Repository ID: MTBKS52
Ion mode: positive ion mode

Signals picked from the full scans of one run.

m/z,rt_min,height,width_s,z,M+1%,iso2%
609.629,4.36,2.1e1,4,-,-,-
145.936,4.36,1.5e1,2,-,-,-
608.958,4.36,2.8e1,5,-,-,-
111.986,4.36,1.6e1,5,-,-,-
593.154,4.37,4.5e1,11,-,-,-
395.108,4.37,3.7e1,2,-,-,-
1182.228,4.38,3.8e1,2,-,-,-
813.140,4.38,2.8e1,2,-,-,-
779.185,4.39,4.5e1,3,-,-,-
105.037,4.39,4.2e1,4,-,-,-
665.081,4.39,2.7e1,4,-,-,-
407.068,4.39,1.8e1,3,-,-,-
801.188,4.41,5.3e1,4,-,-,-
1381.386,4.41,4.9e1,3,-,-,-
1383.372,4.41,2.2e1,2,-,-,-
841.138,4.41,5.3e1,4,-,-,-
840.123,4.41,4.8e1,3,-,-,-
623.138,4.41,2.9e1,5,-,-,-
1467.335,4.41,2.0e1,3,-,-,-
785.197,4.42,5.5e1,4,-,-,-
1464.310,4.42,4.9e1,3,1,104,-
786.205,4.42,4.7e1,4,-,-,-
373.252,4.42,3.3e1,4,-,-,-
651.630,4.42,2.9e1,4,-,-,-
788.482,4.42,2.0e1,4,-,-,-
647.167,4.43,5.0e1,3,-,-,-
843.138,4.43,2.3e1,4,-,-,-
177.059,4.43,1.8e1,12,-,-,-
652.145,4.43,1.5e1,3,-,-,-
235.189,4.44,3.3e1,3,-,-,-
421.065,4.44,2.1e1,3,-,-,-
340.057,4.44,2.1e1,5,-,-,-
804.106,4.46,3.3e1,3,3,88,-
155.039,4.46,2.0e1,4,-,-,-
612.169,4.46,2.4e1,15,-,-,-
209.083,4.46,2.2e1,4,-,-,-
804.780,4.46,1.8e1,4,-,-,-
249.118,4.47,3.8e1,3,-,-,-
339.085,4.48,2.6e1,3,-,-,-
736.751,4.49,5.4e1,4,3,130,-
141.966,4.49,3.3e1,10,-,-,-
737.762,4.49,2.5e1,3,-,-,-
318.183,4.50,1.8e1,3,-,-,-
773.235,4.50,1.6e1,3,-,-,-
172.000,4.50,1.5e1,8,-,-,-
374.234,4.51,3.4e1,4,-,-,-
359.231,4.51,2.9e1,2,-,-,-
514.912,4.52,3.6e1,3,3,98,-
686.165,4.52,3.4e1,4,-,-,-
1365.303,4.52,2.6e1,3,-,-,-
682.148,4.53,6.1e1,3,-,-,-
332.221,4.53,5.9e1,3,-,-,-
581.173,4.53,1.7e1,3,-,-,-
577.161,4.54,4.4e1,8,-,-,-
280.179,4.54,2.1e1,2,-,-,-
201.130,4.54,2.0e1,3,-,-,-
699.153,4.55,1.9e1,3,-,-,-
130.970,4.57,6.1e1,27,-,-,-
211.102,4.57,1.7e1,5,-,-,-
496.223,4.57,5.5e1,3,-,-,-
759.217,4.57,3.0e1,3,-,-,-
772.041,4.57,2.6e1,3,-,-,-
962.303,4.57,2.3e1,2,-,-,-
665.333,4.57,1.6e1,2,-,-,-
609.186,4.58,5.6e1,2,-,-,-
611.176,4.58,5.5e1,8,-,-,-
610.208,4.58,1.5e1,3,-,-,-
461.773,4.60,3.7e1,4,-,-,-
158.008,4.61,2.3e1,6,-,-,-
223.137,4.62,3.9e1,2,-,-,-
370.251,4.62,3.4e1,3,-,-,-
363.146,4.63,5.1e1,3,-,-,-
379.105,4.63,2.4e1,3,-,-,-
565.156,4.63,2.7e1,5,-,-,-
577.169,4.64,5.2e1,5,-,-,-
505.213,4.64,5.1e1,4,-,-,-
137.064,4.65,5.8e1,4,-,-,-
543.188,4.65,5.1e1,2,-,-,-
577.159,4.68,6.3e1,7,-,-,-
318.188,4.68,3.1e1,4,-,-,-
610.178,4.68,2.0e1,4,-,-,-
540.251,4.69,5.8e1,3,-,-,-
546.125,4.69,2.4e1,2,-,-,-
565.169,4.69,2.4e1,4,-,-,-
209.087,4.69,1.6e1,4,-,-,-
263.098,4.70,4.4e1,3,-,-,-
561.168,4.70,1.7e1,3,-,-,-
186.963,4.73,4.1e1,19,-,-,-
316.050,4.73,3.4e1,3,-,-,-
287.057,4.73,2.9e1,2,-,-,-
111.986,4.74,1.6e1,7,-,-,-
831.242,4.74,6.0e1,4,-,-,-
736.405,4.74,1.8e1,4,-,-,-
158.006,4.76,2.0e1,5,-,-,-
141.964,4.77,3.4e1,32,-,-,-
325.117,4.78,1.8e1,4,-,-,-
552.303,4.79,1.7e1,3,-,-,-
111.982,4.79,1.5e1,4,-,-,-
186.959,4.80,3.5e1,5,-,-,-
186.964,4.81,3.4e1,14,-,-,-
578.161,4.81,2.8e1,5,-,-,-
158.009,4.81,2.2e1,8,-,-,-
128.956,4.82,4.4e1,31,-,-,-
141.960,4.82,2.3e1,4,-,-,-
375.010,4.83,6.3e1,3,-,-,-
758.363,4.83,4.8e1,3,-,-,-
165.057,4.83,3.7e1,3,-,-,-
758.697,4.83,3.0e1,3,-,-,-
579.178,4.83,1.5e1,4,-,-,-
839.176,4.84,1.9e1,5,-,-,-
804.643,4.85,3.4e1,4,-,-,-
195.070,4.85,2.7e1,3,-,-,-
827.682,4.85,2.4e1,4,-,-,-
679.095,4.85,2.4e1,4,-,-,-
209.157,4.85,2.4e1,3,-,-,-
795.128,4.85,4.4e1,3,-,-,-
1624.372,4.85,3.6e1,4,-,-,-
815.220,4.85,2.3e1,6,-,-,-
1571.443,4.86,6.5e1,4,1,92,-
1594.352,4.86,4.7e1,5,-,-,-
783.179,4.86,3.0e1,3,-,-,-
793.198,4.87,5.0e1,4,-,-,-
648.102,4.87,2.9e1,4,-,-,-
1597.347,4.87,1.9e1,3,-,-,-
1544.438,4.87,1.7e1,3,-,-,-
797.667,4.88,4.8e1,3,1,46,-
770.204,4.89,5.0e1,4,-,-,-
827.143,4.89,3.7e1,4,-,-,-
809.176,4.89,3.0e1,4,-,-,-
649.092,4.89,3.0e1,3,-,-,-
414.071,4.89,2.0e1,4,-,-,-
625.186,4.90,4.7e1,5,-,-,-
785.209,4.90,2.8e1,3,-,-,-
626.302,4.90,2.4e1,3,-,-,-
341.140,4.90,1.6e1,5,-,-,-
946.306,4.90,2.5e1,3,-,-,-
479.117,4.90,2.1e1,4,-,-,-
851.263,4.91,3.6e1,4,-,-,-
510.133,4.91,3.4e1,4,-,-,-
348.082,4.91,2.9e1,7,-,-,-
525.147,4.91,2.2e1,2,-,-,-
626.291,4.92,3.7e1,3,-,-,-
158.008,4.92,2.3e1,3,-,-,-
706.324,4.92,2.0e1,3,-,-,-
321.068,4.94,3.8e1,3,-,-,-
712.255,4.95,3.6e1,3,-,-,-
514.159,4.95,2.5e1,3,-,-,-
677.206,4.96,6.4e1,4,-,-,-
578.168,4.96,3.5e1,4,-,-,-
115.967,4.96,1.5e1,9,-,-,-
579.179,4.96,5.3e1,2,-,-,-
581.159,4.96,5.3e1,5,-,-,-
355.125,4.97,6.3e1,4,-,-,-
182.196,4.97,6.3e1,3,-,-,-
578.159,4.99,3.6e1,5,-,-,-
158.004,4.99,2.2e1,5,-,-,-
624.289,5.00,3.2e1,7,-,-,-
802.241,5.00,3.1e1,3,-,-,-
112.018,5.01,2.0e1,13,-,-,-
534.220,5.01,1.6e1,5,-,-,-
439.105,5.01,1.6e1,3,-,-,-
569.322,5.02,6.4e1,3,-,-,-
189.095,5.02,4.6e1,2,-,-,-
596.177,5.02,2.9e1,7,-,-,-
565.157,5.03,2.5e1,5,-,-,-
511.241,5.03,2.2e1,4,-,-,-
493.144,5.04,4.6e1,4,-,-,-
701.184,5.04,4.3e1,3,-,-,-
738.115,5.04,2.9e1,4,-,-,-
156.971,5.05,1.6e1,8,-,-,-
656.208,5.06,4.7e1,5,-,-,-
589.200,5.07,4.9e1,3,-,-,-
112.963,5.07,1.5e1,8,-,-,-
559.175,5.07,2.7e1,3,-,-,-
131.091,5.07,1.6e1,4,-,-,-
110.021,5.09,1.7e1,5,-,-,-
111.988,5.10,2.1e1,10,-,-,-
442.239,5.11,6.3e1,3,-,-,-
479.128,5.11,3.2e1,3,-,-,-
289.102,5.11,2.9e1,4,-,-,-
127.042,5.11,2.6e1,2,-,-,-
307.109,5.12,6.4e1,3,-,-,-
552.261,5.12,3.5e1,6,-,-,-
425.210,5.12,2.5e1,3,-,-,-
145.057,5.12,2.1e1,3,-,-,-
838.406,5.12,3.0e1,4,3,114,-
177.056,5.12,1.5e1,8,-,-,-
141.963,5.13,4.1e1,15,-,-,-
551.189,5.13,2.8e1,4,-,-,-
191.148,5.14,2.0e1,2,-,-,-
594.277,5.15,4.4e1,9,-,-,-
115.968,5.17,1.9e1,14,-,-,-
158.010,5.18,3.3e1,4,-,-,-
824.131,5.18,2.0e1,4,-,-,-
378.244,5.18,1.7e1,2,-,-,-
601.198,5.18,3.5e1,4,-,-,-
336.191,5.18,3.4e1,3,-,-,-
433.122,5.19,4.9e1,3,-,-,-
607.177,5.19,3.0e1,2,-,-,-
145.937,5.19,1.7e1,10,-,-,-
477.291,5.20,5.9e1,3,-,-,-
315.239,5.20,3.4e1,3,-,-,-
786.225,5.20,2.2e1,2,-,-,-
521.204,5.20,1.7e1,3,-,-,-
509.150,5.21,2.7e1,4,-,-,-
357.140,5.22,4.7e1,4,-,-,-
416.265,5.22,2.7e1,3,-,-,-
323.133,5.22,2.2e1,3,-,-,-
111.984,5.22,1.8e1,10,-,-,-
769.178,5.22,1.6e1,3,-,-,-
100.508,5.22,1.5e1,5,-,-,-
311.134,5.22,1.5e1,4,-,-,-
371.209,5.23,2.9e1,3,-,-,-
158.005,5.23,2.4e1,3,-,-,-
448.043,5.23,1.5e1,5,-,-,-
191.150,5.23,4.1e1,3,-,-,-
289.012,5.23,1.8e1,4,-,-,-
401.165,5.24,3.6e1,5,-,-,-
105.036,5.24,3.1e1,4,-,-,-
891.195,5.26,5.3e1,3,-,-,-
163.040,5.26,1.9e1,3,-,-,-
149.042,5.28,5.0e1,4,-,-,-
525.133,5.29,4.3e1,5,-,-,-
1009.241,5.29,3.5e1,4,-,-,-
1530.307,5.29,5.8e1,3,1,112,-
1241.398,5.29,2.4e1,3,-,-,-
592.062,5.30,5.7e1,4,-,-,-
633.097,5.30,3.0e1,4,-,-,-
509.126,5.30,2.5e1,3,-,-,-
1970.014,5.30,1.6e1,2,-,-,-
522.253,5.31,3.8e1,5,-,-,-
1041.201,5.31,2.8e1,5,-,-,-
330.076,5.31,2.5e1,4,-,-,-
1010.222,5.31,1.6e1,4,-,-,-
956.266,5.32,4.1e1,3,-,-,-
999.257,5.32,3.7e1,3,-,-,-
158.006,5.32,1.8e1,6,-,-,-
689.219,5.33,3.2e1,5,-,-,-
469.048,5.33,3.1e1,4,-,-,-
799.180,5.34,2.5e1,3,-,-,-
948.460,5.34,2.1e1,5,-,-,-
861.191,5.34,1.9e1,2,-,-,-
112.020,5.34,1.9e1,6,-,-,-
307.101,5.34,1.4e1,5,-,-,-
393.197,5.35,3.9e1,4,-,-,-
137.100,5.35,2.4e1,3,-,-,-
402.254,5.35,2.0e1,2,-,-,-
948.804,5.35,1.6e1,5,3,94,-
169.980,5.35,1.5e1,5,-,-,-
787.229,5.37,1.6e1,3,-,-,-
1043.872,5.37,1.4e1,4,-,-,-
141.965,5.39,3.1e1,14,-,-,-
449.112,5.41,2.9e1,5,-,-,-
347.078,5.41,2.2e1,3,-,-,-
479.140,5.41,1.6e1,5,-,-,-
867.280,5.41,1.5e1,4,-,-,-
186.962,5.42,3.8e1,14,-,-,-
158.008,5.45,2.5e1,6,-,-,-
115.970,5.45,1.8e1,12,-,-,-
741.210,5.46,3.2e1,7,-,-,-
660.202,5.47,3.7e1,4,-,-,-
171.999,5.49,1.6e1,11,-,-,-
283.162,5.49,1.4e1,4,-,-,-
111.984,5.51,2.2e1,4,-,-,-
685.182,5.51,1.8e1,4,-,-,-
141.962,5.52,3.5e1,5,-,-,-
771.220,5.53,6.1e1,6,1,62,-
671.203,5.53,5.7e1,4,-,-,-
791.181,5.53,3.1e1,4,-,-,-
714.218,5.54,3.3e1,3,-,-,-
762.229,5.54,2.1e1,5,-,-,-
692.207,5.55,3.4e1,5,-,-,-
775.193,5.55,2.8e1,4,-,-,-
790.159,5.55,2.7e1,5,-,-,-
592.207,5.56,6.5e1,4,1,33,-
715.198,5.56,4.3e1,5,-,-,-
141.966,5.56,2.9e1,4,-,-,-
597.170,5.56,2.4e1,4,-,-,-
716.189,5.56,1.8e1,5,1,61,-
574.167,5.57,2.1e1,3,-,-,-
613.141,5.57,1.4e1,3,-,-,-
112.018,5.58,2.3e1,20,-,-,-
110.021,5.61,1.9e1,12,-,-,-
100.510,5.61,1.6e1,8,-,-,-
796.322,5.62,2.0e1,4,-,-,-
115.965,5.62,1.7e1,3,-,-,-
128.955,5.62,5.7e1,43,-,-,-
114.974,5.62,1.5e1,5,-,-,-
158.006,5.63,2.5e1,13,-,-,-
661.199,5.65,2.2e1,5,-,-,-
743.256,5.66,2.0e1,4,-,-,-
115.970,5.66,1.7e1,4,-,-,-
419.154,5.67,3.9e1,5,-,-,-
766.310,5.67,2.7e1,4,-,-,-
437.164,5.68,3.7e1,3,-,-,-
743.230,5.69,1.6e1,7,-,-,-
741.202,5.72,2.5e1,5,-,-,-
423.184,5.72,2.4e1,4,-,-,-
141.964,5.73,4.3e1,15,-,-,-
773.252,5.73,4.1e1,4,-,-,-
285.174,5.75,2.6e1,5,-,-,-
111.987,5.76,2.3e1,31,-,-,-
110.019,5.78,1.8e1,29,-,-,-
493.128,5.80,3.3e1,4,-,-,-
158.006,5.81,2.3e1,7,-,-,-
115.969,5.81,1.7e1,5,-,-,-
613.309,5.82,1.9e1,4,-,-,-
219.106,5.83,2.5e1,4,-,-,-
177.059,5.83,1.8e1,4,-,-,-
468.242,5.84,5.1e1,4,-,-,-
719.224,5.84,3.3e1,4,-,-,-
754.264,5.84,4.7e1,3,1,37,-
759.226,5.84,3.2e1,2,-,-,-
719.210,5.85,2.7e1,5,-,-,-
720.243,5.85,2.1e1,2,-,-,-
761.242,5.85,1.8e1,4,-,-,-
171.997,5.85,1.4e1,5,-,-,-
139.041,5.89,5.7e1,6,-,-,-
775.215,5.89,3.7e1,4,-,-,-
233.989,5.90,3.1e1,3,-,-,-
121.031,5.91,2.7e1,5,-,-,-
111.521,5.91,1.6e1,2,-,-,-
497.238,5.92,2.7e1,4,-,-,-
1485.137,5.92,1.8e1,5,-,-,-
689.219,5.94,4.3e1,5,-,-,-
527.160,5.94,3.5e1,4,-,-,-
130.972,5.94,5.5e1,8,-,-,-
186.962,5.95,4.7e1,27,-,-,-
367.107,5.95,3.4e1,4,-,-,-
687.198,5.99,4.5e1,4,-,-,-
1461.843,5.99,2.8e1,6,-,-,-
156.972,6.00,1.4e1,5,-,-,-
130.970,6.01,6.1e1,75,-,-,-
422.232,6.02,2.8e1,4,-,-,-
469.116,6.05,6.1e1,3,-,-,-
470.127,6.05,1.5e1,4,-,-,-
353.093,6.06,5.5e1,6,-,-,-
775.214,6.07,6.2e1,5,-,-,-
115.969,6.07,1.7e1,12,-,-,-
158.009,6.08,2.5e1,8,-,-,-
154.994,6.09,2.2e1,3,-,-,-
822.333,6.10,1.6e1,4,-,-,-
671.205,6.11,5.2e1,5,1,51,26
828.307,6.11,2.9e1,4,-,-,-
833.254,6.11,2.1e1,4,-,-,-
169.983,6.12,2.5e1,12,-,-,-
493.139,6.12,1.8e1,7,-,-,-
100.510,6.12,1.5e1,17,-,-,-
317.095,6.12,1.4e1,5,-,-,-
629.143,6.14,4.1e1,5,-,-,-
141.962,6.17,3.4e1,11,-,-,-
111.986,6.24,2.8e1,26,-,-,-
171.998,6.24,1.5e1,11,-,-,-
158.004,6.26,2.6e1,14,-,-,-
509.149,6.30,2.5e1,6,-,-,-
331.089,6.31,3.0e1,2,-,-,-
161.133,6.32,4.0e1,5,-,-,-
197.157,6.32,2.5e1,5,-,-,-
215.171,6.32,1.7e1,4,-,-,-
179.144,6.33,5.6e1,5,-,-,-
481.316,6.33,4.9e1,6,-,-,-
399.206,6.33,4.2e1,5,-,-,-
394.250,6.33,2.0e1,3,-,-,-
433.143,6.33,1.5e1,4,-,-,-
481.323,6.34,5.0e1,6,-,-,-
669.194,6.34,4.7e1,6,-,-,-
613.166,6.34,3.9e1,6,-,-,-
714.303,6.34,2.9e1,4,-,-,-
301.260,6.35,3.8e1,5,-,-,-
895.284,6.35,1.7e1,6,-,-,-
457.116,6.37,3.3e1,3,-,-,-
442.267,6.37,3.0e1,5,-,-,-
670.192,6.37,2.5e1,3,-,-,-
111.985,6.38,1.9e1,7,-,-,-
858.274,6.38,1.4e1,4,-,-,-
111.989,6.38,2.2e1,10,-,-,-
548.304,6.38,1.7e1,3,-,-,-
810.292,6.39,5.2e1,5,-,-,-
760.223,6.39,3.7e1,4,-,-,-
479.156,6.39,2.1e1,5,-,-,-
115.967,6.39,1.6e1,7,-,-,-
418.589,6.39,1.5e1,5,-,-,-
802.231,6.40,6.4e1,6,-,-,-
811.278,6.40,2.6e1,5,-,-,-
575.183,6.40,2.1e1,4,-,-,-
817.204,6.41,4.5e1,6,-,-,-
1574.513,6.41,3.6e1,5,1,61,50
600.343,6.41,2.7e1,5,-,-,-
417.083,6.41,2.5e1,5,-,-,-
417.578,6.41,1.5e1,3,-,-,-
824.302,6.42,5.8e1,5,1,42,-
177.059,6.42,4.7e1,4,-,-,-
803.224,6.42,4.4e1,5,-,-,-
806.196,6.42,3.9e1,5,2,79,-
1539.481,6.42,2.9e1,4,-,-,-
1540.462,6.42,2.6e1,3,-,-,-
807.709,6.42,2.3e1,3,-,-,-
1335.411,6.42,1.7e1,4,-,-,-
547.294,6.43,5.8e1,5,-,-,-
764.239,6.43,5.0e1,7,-,-,-
